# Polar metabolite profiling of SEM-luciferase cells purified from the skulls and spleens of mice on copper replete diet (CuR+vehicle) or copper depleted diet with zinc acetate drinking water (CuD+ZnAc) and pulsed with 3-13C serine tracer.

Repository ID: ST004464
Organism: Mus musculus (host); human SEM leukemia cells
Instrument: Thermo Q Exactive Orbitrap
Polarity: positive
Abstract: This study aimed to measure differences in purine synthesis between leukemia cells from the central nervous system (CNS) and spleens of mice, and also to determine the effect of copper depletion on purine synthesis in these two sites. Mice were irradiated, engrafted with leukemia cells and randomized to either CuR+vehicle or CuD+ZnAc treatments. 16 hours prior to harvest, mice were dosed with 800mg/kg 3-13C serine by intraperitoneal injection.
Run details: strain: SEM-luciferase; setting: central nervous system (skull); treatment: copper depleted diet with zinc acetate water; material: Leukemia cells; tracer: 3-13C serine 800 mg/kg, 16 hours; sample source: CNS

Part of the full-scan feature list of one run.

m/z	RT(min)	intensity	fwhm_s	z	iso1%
138.066	7.25	2.5e5	8	-	-
227.099	7.25	2.4e5	21	-	-
207.122	7.25	2.4e5	14	-	-
126.066	7.25	2.1e5	15	-	-
80.948	7.25	2.1e5	22	-	-
346.108	7.25	2.0e5	9	-	-
245.107	7.25	1.9e5	28	-	-
370.149	7.25	1.8e5	60	-	-
228.051	7.25	1.6e5	29	-	-
148.096	7.27	9.7e5	22	-	-
367.075	7.27	5.6e5	63	-	-
196.096	7.27	1.3e5	7	-	-
519.226	7.27	1.1e5	10	-	-
117.113	7.29	4.3e5	17	-	-
322.092	7.29	3.1e5	16	-	-
309.029	7.29	2.0e5	61	-	-
168.068	7.31	6.6e5	106	-	-
230.023	7.31	6.4e5	14	-	-
401.192	7.31	4.4e5	16	-	-
220.078	7.31	4.0e5	21	-	-
162.075	7.31	2.4e5	13	-	-
169.169	7.31	2.3e5	85	-	-
429.264	7.31	2.2e5	65	-	-
386.143	7.31	1.7e5	29	-	-
248.107	7.33	6.4e5	10	-	-
202.070	7.33	6.0e5	13	-	-
234.072	7.33	5.7e5	25	-	-
342.989	7.33	5.1e5	26	-	-
397.052	7.33	5.1e5	14	-	-
301.041	7.33	4.9e5	14	-	-
276.186	7.33	4.3e5	86	-	-
229.114	7.33	4.0e5	29	-	-
153.090	7.33	3.8e5	14	-	-
344.986	7.33	3.8e5	25	-	-
232.077	7.33	3.7e5	86	-	-
192.086	7.33	3.4e5	10	-	-
200.102	7.33	3.3e5	17	-	-
89.107	7.33	3.0e5	67	-	-
387.070	7.33	2.4e5	21	-	-
295.016	7.33	2.2e5	14	-	-
303.057	7.33	2.1e5	21	-	-
146.081	7.33	2.0e5	22	-	-
150.112	7.33	1.8e5	84	-	-
230.002	7.33	1.8e5	16	-	-
269.203	7.33	1.5e5	14	-	-
237.103	7.35	6.5e5	11	-	-
202.034	7.35	5.8e5	10	-	-
225.069	7.35	5.5e5	22	-	-
347.042	7.35	5.1e5	29	-	-
277.093	7.35	3.8e5	16	-	-
405.078	7.35	2.4e5	16	-	-
195.061	7.35	2.1e5	9	-	-
343.279	7.35	2.0e5	71	-	-
242.059	7.35	2.0e5	10	-	-
347.081	7.35	1.8e5	45	-	-
168.076	7.35	1.7e5	78	-	-
189.984	7.35	1.7e5	13	-	-
255.201	7.35	1.7e5	61	-	-
734.536	7.35	1.6e5	40	-	-
319.050	7.37	5.2e5	18	-	-
208.043	7.37	4.3e5	21	-	-
241.125	7.37	4.3e5	16	-	-
289.045	7.37	4.2e5	21	-	-
345.029	7.37	4.1e5	11	-	-
273.050	7.37	3.7e5	10	-	-
250.982	7.37	2.8e5	24	-	-
721.983	7.37	2.6e5	25	-	-
174.075	7.37	2.2e5	14	-	-
155.044	7.37	1.9e5	23	-	-
127.050	7.37	1.7e5	13	-	-
142.122	7.37	1.6e5	32	-	-
293.075	7.39	6.2e5	23	-	-
314.073	7.39	4.2e5	11	-	-
719.986	7.39	4.2e5	31	-	-
340.992	7.39	2.7e5	15	-	-
196.006	7.39	2.2e5	10	-	-
196.060	7.39	2.1e5	25	-	-
222.109	7.39	1.7e5	52	-	-
140.034	7.39	1.6e5	8	-	-
346.983	7.39	1.5e5	9	-	-
621.406	7.39	1.5e5	7	-	-
323.050	7.41	8.0e5	13	-	-
717.989	7.41	5.8e5	20	-	-
190.034	7.41	5.4e5	21	-	-
357.065	7.41	4.3e5	21	-	-
142.049	7.41	3.3e5	18	-	-
235.065	7.41	3.3e5	14	-	-
383.380	7.41	2.9e5	13	-	-
207.075	7.41	2.8e5	14	-	-
365.088	7.41	2.7e5	15	-	-
282.269	7.41	2.2e5	9	-	-
221.062	7.41	2.1e5	10	-	-
160.180	7.41	1.5e5	30	-	-
170.117	7.42	3.2e5	85	-	-
161.063	7.42	3.2e5	10	-	-
233.061	7.42	2.3e5	14	-	-
146.044	7.44	9.8e5	21	-	-
235.183	7.44	5.3e5	11	-	-
329.027	7.44	2.7e5	10	-	-
320.056	7.44	2.6e5	9	-	-
253.085	7.44	2.1e5	6	-	-
401.047	7.44	2.1e5	13	-	-
267.188	7.44	1.9e5	30	-	-
203.054	7.46	8.5e5	18	-	-
177.039	7.46	8.5e5	16	-	-
359.941	7.46	7.2e5	14	-	-
156.028	7.46	6.6e5	22	-	-
336.312	7.46	5.9e5	91	-	-
874.045	7.46	5.1e5	13	-	-
143.033	7.46	4.9e5	18	-	-
239.135	7.46	4.8e5	31	-	-
448.079	7.46	4.3e5	11	-	-
144.029	7.46	3.7e5	21	-	-
402.053	7.46	3.4e5	8	-	-
276.062	7.46	3.2e5	14	-	-
128.034	7.46	2.9e5	18	-	-
215.053	7.46	2.6e5	11	-	-
449.063	7.46	2.3e5	9	-	-
210.195	7.46	2.3e5	9	-	-
284.285	7.46	2.0e5	11	-	-
231.045	7.46	1.9e5	9	-	-
288.005	7.48	7.5e5	13	-	-
323.977	7.48	6.3e5	13	-	-
268.096	7.48	6.2e5	30	-	-
275.065	7.48	5.6e5	17	-	-
243.043	7.48	4.5e5	23	-	-
375.179	7.48	4.3e5	19	-	-
513.083	7.48	4.2e5	8	-	-
143.081	7.48	3.7e5	40	-	-
201.086	7.48	3.0e5	18	-	-
198.148	7.48	2.9e5	85	-	-
325.974	7.48	2.9e5	11	-	-
178.070	7.48	2.8e5	9	-	-
206.064	7.48	2.5e5	8	-	-
112.050	7.48	2.4e5	26	-	-
413.984	7.50	8.3e5	14	-	-
652.999	7.50	7.6e5	8	-	-
718.025	7.50	6.8e5	14	-	-
662.026	7.50	5.8e5	13	-	-
129.018	7.50	3.3e5	9	-	-
137.045	7.50	2.3e5	13	-	-
235.104	7.52	9.6e5	11	-	-
147.028	7.52	7.4e5	14	-	-
323.967	7.52	6.6e5	13	-	-
261.053	7.52	5.3e5	23	-	-
375.073	7.52	4.9e5	26	-	-
235.187	7.52	4.8e5	14	-	-
361.937	7.52	4.6e5	13	-	-
314.096	7.52	3.7e5	26	-	-
286.103	7.52	3.5e5	15	-	-
254.092	7.52	3.2e5	8	-	-
197.044	7.52	2.7e5	7	-	-
295.024	7.52	2.6e5	11	-	-
164.055	7.52	2.6e5	25	-	-
132.058	7.52	2.4e5	13	-	-
713.996	7.52	2.2e5	16	-	-
344.025	7.54	7.7e5	19	-	-
376.101	7.54	6.5e5	14	-	-
79.229	7.54	6.1e5	21	-	-
289.031	7.54	6.1e5	18	-	-
177.086	7.54	5.3e5	23	-	-
79.227	7.54	4.9e5	21	-	-
79.451	7.54	4.8e5	21	-	-
339.032	7.54	4.8e5	10	-	-
293.029	7.54	4.6e5	13	-	-
447.026	7.54	4.5e5	16	-	-
452.018	7.54	4.1e5	16	-	-
872.046	7.54	4.0e5	13	-	-
875.042	7.54	3.6e5	14	1	67
230.042	7.54	3.5e5	17	-	-
98.096	7.54	3.3e5	72	-	-
171.076	7.54	3.2e5	25	-	-
205.189	7.54	2.7e5	62	-	-
141.018	7.54	2.4e5	11	-	-
328.099	7.54	2.2e5	8	-	-
553.024	7.56	9.3e5	14	-	-
550.028	7.56	8.9e5	10	-	-
605.027	7.56	7.2e5	16	-	-
658.032	7.56	6.3e5	23	-	-
292.093	7.56	6.1e5	16	-	-
411.098	7.56	6.0e5	16	-	-
335.077	7.56	5.4e5	5	-	-
79.007	7.56	5.3e5	22	-	-
715.992	7.56	4.9e5	25	-	-
310.299	7.56	4.8e5	17	-	-
606.027	7.56	4.6e5	8	-	-
79.005	7.56	4.2e5	22	-	-
296.086	7.56	3.4e5	29	-	-
256.257	7.56	3.4e5	16	-	-
723.019	7.58	5.1e5	13	-	-
230.182	7.58	3.6e5	22	-	-
351.142	7.58	3.2e5	14	-	-
194.084	7.58	3.0e5	19	-	-
871.050	7.58	3.0e5	6	-	-
233.072	7.60	9.6e5	11	-	-
274.095	7.60	9.2e5	5	-	-
141.065	7.60	8.2e5	7	-	-
342.087	7.60	7.0e5	21	-	-
84.044	7.60	5.6e5	11	-	-
505.017	7.60	5.3e5	17	-	-
158.080	7.60	4.9e5	16	-	-
556.020	7.60	4.9e5	8	-	-
185.055	7.60	4.6e5	17	-	-
603.030	7.60	4.2e5	19	-	-
140.081	7.60	3.4e5	7	-	-
95.060	7.60	3.3e5	11	-	-
332.081	7.60	3.0e5	10	-	-
158.096	7.60	3.0e5	91	-	-
78.785	7.60	2.7e5	16	-	-
79.671	7.60	2.6e5	18	-	-
589.106	7.60	2.4e5	17	-	-
660.029	7.62	8.3e5	11	-	-
607.024	7.62	7.4e5	17	-	-
361.070	7.62	7.4e5	18	-	-
178.122	7.62	6.9e5	17	-	-
555.022	7.62	6.8e5	10	-	-
609.021	7.62	6.0e5	16	-	-
111.055	7.62	5.9e5	46	-	-
409.055	7.62	5.4e5	18	-	-
215.064	7.62	5.0e5	16	-	-
115.050	7.62	4.7e5	19	-	-
78.067	7.62	4.6e5	14	-	-
111.007	7.62	4.5e5	16	-	-
873.045	7.62	4.3e5	10	-	-
79.449	7.62	4.1e5	19	-	-
86.096	7.62	4.1e5	9	-	-
219.131	7.62	3.8e5	28	-	-
397.023	7.62	3.8e5	18	-	-
458.096	7.62	3.1e5	11	-	-
79.672	7.62	3.0e5	19	-	-
440.035	7.62	2.9e5	7	-	-
138.054	7.62	2.9e5	109	-	-
78.784	7.62	2.9e5	16	-	-
128.143	7.62	2.7e5	33	-	-
234.036	7.62	2.2e5	7	-	-
155.106	7.62	2.1e5	9	-	-
156.128	7.62	2.0e5	11	-	-
107.065	7.63	7.5e5	11	-	-
257.989	7.63	7.1e5	10	-	-
551.027	7.63	6.1e5	15	-	-
200.164	7.63	5.2e5	9	-	-
98.983	7.63	5.0e5	11	-	-
441.106	7.63	4.1e5	14	-	-
341.028	7.63	3.3e5	15	-	-
270.095	7.63	2.8e5	29	-	-
91.713	7.63	2.7e5	23	-	-
71.072	7.63	2.5e5	15	-	-
71.073	7.65	3.9e5	11	-	-
211.167	7.65	3.4e5	114	-	-
294.100	7.65	3.2e5	8	-	-
247.967	7.65	2.9e5	9	-	-
91.713	7.65	2.9e5	13	-	-
164.029	7.65	2.6e5	7	-	-
166.062	7.65	2.3e5	11	-	-
316.149	7.67	9.4e5	13	-	-
499.186	7.67	8.7e5	13	-	-
581.959	7.67	5.2e5	16	-	-
164.090	7.67	5.2e5	10	-	-
343.148	7.67	4.7e5	13	-	-
117.138	7.67	4.3e5	26	-	-
723.479	7.67	3.6e5	15	-	-
193.158	7.67	3.5e5	118	-	-
179.063	7.67	3.4e5	45	-	-
117.075	7.67	3.3e5	11	-	-
82.052	7.67	2.5e5	9	-	-
168.157	7.67	2.2e5	15	-	-
72.055	7.67	2.2e5	10	-	-
98.984	7.69	6.0e5	9	-	-
251.118	7.69	4.6e5	19	-	-
263.138	7.69	4.5e5	8	-	-
396.373	7.69	4.4e5	13	-	-
194.117	7.69	3.6e5	115	-	-
482.065	7.69	3.3e5	10	-	-
198.148	7.69	3.1e5	19	-	-
393.083	7.71	5.9e5	22	-	-
190.129	7.71	5.9e5	9	-	-
141.998	7.71	5.4e5	14	-	-
432.118	7.71	4.8e5	10	-	-
169.169	7.71	3.1e5	22	-	-
159.112	7.71	3.1e5	13	-	-
153.090	7.71	2.7e5	18	-	-
121.062	7.71	2.4e5	11	-	-
514.132	7.71	2.3e5	9	-	-
515.179	7.73	8.5e5	8	-	-
140.126	7.73	8.0e5	29	-	-
281.086	7.73	7.7e5	22	-	-
258.076	7.73	7.6e5	10	-	-
410.352	7.73	7.3e5	24	-	-
158.164	7.73	7.1e5	37	-	-
612.138	7.73	6.1e5	11	1	28
296.055	7.73	5.9e5	14	-	-
132.084	7.73	5.6e5	7	-	-
458.281	7.73	4.6e5	6	-	-
367.047	7.73	3.3e5	5	-	-
367.075	7.73	3.3e5	18	-	-
518.223	7.73	3.2e5	22	-	-
423.086	7.73	2.5e5	7	-	-
117.102	7.73	2.4e5	52	-	-
136.039	7.73	2.1e5	21	-	-
391.119	7.73	2.1e5	10	-	-
722.477	7.75	1.0e6	26	-	-
412.367	7.75	7.5e5	22	1	36
211.017	7.75	5.4e5	13	-	-
405.187	7.75	5.3e5	23	1	28
346.093	7.75	5.2e5	11	-	-
428.359	7.75	4.9e5	22	-	-
178.058	7.75	4.9e5	14	-	-
262.095	7.75	4.1e5	17	-	-
380.149	7.75	3.8e5	8	-	-
676.030	7.75	3.4e5	14	-	-
227.134	7.75	3.0e5	15	-	-
426.346	7.75	3.0e5	10	-	-
300.190	7.75	2.8e5	37	-	-
114.110	7.75	2.1e5	31	-	-
160.180	7.75	1.8e5	21	-	-
115.123	7.77	9.0e5	133	-	-
156.149	7.77	3.0e5	26	-	-
227.208	7.77	2.9e5	23	-	-
688.080	7.77	2.4e5	11	-	-
135.101	7.77	1.8e5	11	-	-
228.227	7.77	1.8e5	14	-	-
180.101	7.77	1.6e5	25	-	-
333.089	7.79	3.4e5	28	-	-
182.032	7.79	3.0e5	19	-	-
144.157	7.79	2.5e5	21	-	-
302.232	7.79	2.4e5	19	-	-
155.044	7.79	1.8e5	19	-	-
285.100	7.79	1.6e5	7	-	-
250.982	7.79	1.4e5	9	-	-
132.072	7.81	6.7e5	7	-	-
665.131	7.81	4.5e5	18	-	-
194.077	7.81	4.3e5	17	-	-
296.086	7.81	4.0e5	8	-	-
150.058	7.81	2.7e5	13	-	-
152.047	7.81	2.4e5	26	-	-
186.105	7.81	1.8e5	15	-	-
216.084	7.81	1.7e5	15	-	-
184.029	7.81	1.7e5	9	-	-
141.006	7.81	1.5e5	10	-	-
211.069	7.81	1.3e5	13	-	-
358.055	7.83	6.8e5	24	-	-
91.052	7.83	3.0e5	13	-	-
431.359	7.83	2.8e5	18	-	-
752.473	7.83	2.7e5	15	1	41
472.310	7.83	2.7e5	17	-	-
87.091	7.83	2.5e5	83	-	-
214.226	7.83	2.3e5	19	-	-
654.975	7.83	2.2e5	8	-	-
708.479	7.83	2.2e5	9	-	-
283.165	7.83	2.1e5	19	-	-
665.431	7.83	2.0e5	16	-	-
221.015	7.83	1.9e5	14	-	-
216.192	7.83	1.8e5	14	-	-
155.106	7.83	1.5e5	13	-	-
150.127	7.83	1.4e5	7	-	-
131.081	7.84	4.8e5	17	-	-
219.992	7.84	2.3e5	19	-	-
138.091	7.84	2.1e5	23	-	-
222.109	7.84	2.0e5	15	-	-
200.043	7.84	2.0e5	11	-	-
621.406	7.84	1.9e5	17	-	-
280.153	7.84	1.7e5	18	-	-
449.311	7.84	1.5e5	10	-	-
174.127	7.84	1.4e5	7	-	-
650.434	7.84	1.3e5	7	-	-
202.179	7.86	2.4e5	24	-	-
168.065	7.86	2.3e5	16	-	-
533.354	7.86	1.9e5	21	-	-
150.026	7.86	1.8e5	17	-	-
187.069	7.86	1.6e5	9	-	-
371.023	7.88	8.0e5	24	-	-
582.955	7.88	6.4e5	19	1	24
246.085	7.88	4.7e5	26	-	-
128.070	7.88	2.6e5	18	-	-
444.283	7.88	2.3e5	14	-	-
209.152	7.88	2.3e5	22	-	-
227.180	7.88	2.3e5	19	-	-
173.200	7.88	2.1e5	25	-	-
400.284	7.88	2.1e5	21	-	-
388.234	7.88	1.9e5	10	-	-
526.106	7.88	1.8e5	10	-	-
614.449	7.88	1.8e5	17	-	-
237.191	7.88	1.7e5	9	-	-
174.997	7.88	1.6e5	7	-	-
273.245	7.88	1.5e5	10	-	-
767.972	7.88	1.5e5	10	-	-
235.100	7.88	1.3e5	10	-	-
377.031	7.90	5.5e5	22	-	-
182.164	7.90	4.4e5	29	-	-
323.081	7.90	3.9e5	11	-	-
176.139	7.90	3.8e5	17	-	-
461.332	7.90	2.9e5	19	-	-
142.122	7.90	1.6e5	9	-	-
429.264	7.90	1.5e5	7	-	-
112.086	7.92	9.1e5	6	-	-
73.076	7.92	7.3e5	6	-	-
141.065	7.92	5.3e5	6	-	-
281.130	7.92	2.7e5	24	-	-
247.087	7.92	2.7e5	18	-	-
113.070	7.92	2.2e5	19	-	-
